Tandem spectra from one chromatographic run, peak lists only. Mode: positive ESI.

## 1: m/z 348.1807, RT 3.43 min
m/e | 209.096 | 211.112 | 221.096 | 237.091 | 239.107 | 267.102 | 285.112 | 312.159 | 330.170 | 348.178
I | 186 | 47 | 65 | 587 | 160 | 40 | 87 | 207 | 999 | 263

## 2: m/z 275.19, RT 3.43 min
m/e | 107.049 | 125.095 | 126.103 | 138.102 | 168.137 | 169.145 | 181.145 | 243.112 | 257.130 | 275.186
I | 27 | 50 | 159 | 28 | 338 | 644 | 30 | 28 | 18 | 999

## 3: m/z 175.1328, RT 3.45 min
m/e | 75.044 | 79.054 | 81.070 | 87.080 | 97.065 | 99.080 | 101.096 | 115.075 | 115.131 | 117.091
I | 225 | 114 | 205 | 90 | 999 | 94 | 37 | 967 | 49 | 589

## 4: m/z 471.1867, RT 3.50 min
m/e | 83.049 | 181.084 | 257.136 | 315.177 | 331.173 | 333.188 | 373.220 | 395.134 | 453.180 | 471.187
I | 37 | 12 | 16 | 44 | 17 | 121 | 276 | 16 | 10 | 999

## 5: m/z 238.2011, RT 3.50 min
m/e | 99.080 | 115.075 | 117.091 | 135.044 | 163.076 | 175.133 | 193.086 | 193.144 | 238.202
I | 34 | 41 | 999 | 30 | 22 | 125 | 32 | 759 | 59

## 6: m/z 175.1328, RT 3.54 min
m/e | 75.044 | 79.054 | 81.070 | 87.080 | 97.065 | 99.080 | 115.075 | 117.091 | 160.097 | 175.133
I | 239 | 132 | 235 | 99 | 999 | 110 | 978 | 605 | 54 | 30

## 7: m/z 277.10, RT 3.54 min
m/e | 131.002 | 133.017 | 189.044 | 191.059 | 203.059 | 205.075 | 229.075 | 231.090 | 247.085 | 249.101
I | 106 | 269 | 116 | 225 | 196 | 130 | 300 | 303 | 524 | 999

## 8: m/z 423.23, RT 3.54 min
m/e | 133.017 | 189.043 | 191.059 | 203.059 | 205.075 | 229.074 | 231.090 | 247.085 | 249.101 | 423.226
I | 142 | 89 | 155 | 133 | 77 | 166 | 267 | 368 | 999 | 640

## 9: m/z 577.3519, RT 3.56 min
m/e | 133.065 | 135.081 | 177.115 | 178.123 | 221.165 | 487.238 | 532.294
I | 23 | 30 | 999 | 703 | 931 | 35 | 194

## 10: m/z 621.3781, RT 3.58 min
m/e | 83.049 | 105.070 | 127.075 | 133.065 | 135.080 | 151.075 | 165.037 | 178.123 | 221.165 | 576.320
I | 77 | 30 | 51 | 149 | 154 | 46 | 80 | 999 | 38 | 488

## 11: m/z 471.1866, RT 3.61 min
m/e | 83.049 | 257.136 | 275.147 | 315.178 | 331.172 | 333.188 | 373.220 | 389.214 | 453.178 | 471.187
I | 27 | 14 | 15 | 201 | 18 | 169 | 424 | 11 | 16 | 999

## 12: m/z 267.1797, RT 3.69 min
m/e | 75.044 | 93.055 | 97.065 | 99.080 | 115.075 | 117.091 | 133.086 | 151.097 | 175.133 | 267.180
I | 537 | 128 | 78 | 80 | 221 | 999 | 313 | 83 | 177 | 204

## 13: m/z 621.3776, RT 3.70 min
m/e | 83.049 | 105.070 | 127.075 | 133.065 | 135.080 | 151.075 | 165.037 | 178.123 | 576.320
I | 47 | 25 | 37 | 74 | 128 | 34 | 28 | 999 | 268

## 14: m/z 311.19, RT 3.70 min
m/e | 83.049 | 101.060 | 111.086 | 151.075 | 177.115 | 178.123 | 210.095 | 266.121 | 284.131 | 291.138
I | 364 | 68 | 999 | 72 | 55 | 161 | 107 | 119 | 387 | 63

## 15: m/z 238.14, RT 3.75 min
m/e | 79.054 | 91.054 | 103.054 | 105.070 | 133.065 | 135.080 | 163.075 | 181.086 | 193.086 | 206.118
I | 20 | 21 | 32 | 24 | 43 | 146 | 816 | 182 | 999 | 70

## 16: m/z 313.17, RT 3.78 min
m/e | 75.044 | 115.075 | 117.091 | 121.032 | 133.086 | 134.089 | 139.042 | 267.180 | 268.183 | 313.169
I | 145 | 98 | 175 | 999 | 148 | 93 | 137 | 89 | 399 | 151

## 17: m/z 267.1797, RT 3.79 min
m/e | 75.044 | 97.065 | 99.080 | 113.060 | 115.075 | 117.091 | 133.086 | 173.117 | 191.128 | 267.180
I | 999 | 122 | 138 | 83 | 298 | 476 | 660 | 94 | 88 | 207

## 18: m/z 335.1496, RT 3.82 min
m/e | 139.073 | 155.068 | 197.115 | 213.110 | 255.157 | 271.152 | 285.131 | 303.138 | 317.154 | 335.153
I | 93 | 167 | 169 | 357 | 74 | 585 | 119 | 164 | 181 | 999

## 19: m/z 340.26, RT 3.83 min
m/e | 96.081 | 113.107 | 114.091 | 209.165 | 226.192 | 227.176 | 322.249 | 340.260
I | 194 | 98 | 213 | 504 | 60 | 225 | 999 | 888

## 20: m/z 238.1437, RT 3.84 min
m/e | 91.054 | 103.054 | 105.070 | 133.065 | 135.080 | 163.075 | 181.086 | 193.086 | 206.118 | 238.144
I | 25 | 29 | 24 | 48 | 153 | 819 | 188 | 999 | 67 | 122

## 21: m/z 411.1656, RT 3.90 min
m/e | 157.084 | 197.115 | 215.126 | 255.157 | 271.151 | 273.167 | 295.081 | 313.198 | 393.160 | 411.166
I | 24 | 71 | 43 | 173 | 25 | 170 | 23 | 411 | 28 | 999

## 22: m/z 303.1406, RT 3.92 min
m/e | 215.125 | 257.136 | 285.087 | 285.124 | 303.141
I | 8 | 196 | 6 | 8 | 999

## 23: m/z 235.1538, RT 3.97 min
m/e | 83.049 | 85.065 | 87.044 | 101.060 | 127.075 | 129.091 | 141.091 | 159.102
I | 999 | 70 | 54 | 120 | 28 | 37 | 135 | 67

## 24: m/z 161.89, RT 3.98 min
m/e | 84.960 | 87.016 | 97.012 | 97.064 | 115.970 | 116.070 | 134.060 | 138.986
I | 47 | 44 | 42 | 41 | 89 | 45 | 999 | 169

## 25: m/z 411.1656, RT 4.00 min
m/e | 178.999 | 197.115 | 215.126 | 237.040 | 255.157 | 271.151 | 273.167 | 313.198 | 393.159 | 411.166
I | 19 | 100 | 19 | 16 | 203 | 26 | 198 | 440 | 18 | 999

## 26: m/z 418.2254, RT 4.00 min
m/e | 105.070 | 115.075 | 133.065 | 135.080 | 151.075 | 178.123 | 194.118 | 212.099 | 400.216 | 418.226
I | 75 | 80 | 125 | 247 | 225 | 930 | 999 | 85 | 320 | 106

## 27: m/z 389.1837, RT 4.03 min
m/e | 115.075 | 117.091 | 120.995 | 139.006 | 157.017 | 179.037 | 197.048 | 255.089
I | 25 | 159 | 251 | 999 | 106 | 39 | 250 | 28

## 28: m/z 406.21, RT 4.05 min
m/e | 117.091 | 120.995 | 139.006 | 157.017 | 175.133 | 197.048 | 215.058 | 255.090 | 313.131 | 389.185
I | 277 | 221 | 999 | 114 | 59 | 426 | 48 | 115 | 51 | 79

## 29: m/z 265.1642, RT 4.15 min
m/e | 83.049 | 85.065 | 87.044 | 99.044 | 101.060 | 115.075 | 117.091 | 127.075 | 149.081 | 189.112
I | 438 | 211 | 174 | 999 | 528 | 190 | 327 | 260 | 271 | 232

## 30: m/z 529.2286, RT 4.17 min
m/e | 83.049 | 227.125 | 315.177 | 333.188 | 373.220 | 389.214 | 391.230 | 431.261 | 511.218 | 529.229
I | 44 | 19 | 23 | 19 | 228 | 30 | 175 | 408 | 20 | 999

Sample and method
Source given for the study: environmental samples
MS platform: Q Exactive
Preparation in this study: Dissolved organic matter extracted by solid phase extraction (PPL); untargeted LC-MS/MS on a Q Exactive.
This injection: setting: coral reef incubation experiment; material: coral reef dissolved organic matter (PPL extract); extract: solid phase extraction PPL
Title: Coral reef DOM - REACTOME Hawaii 2017
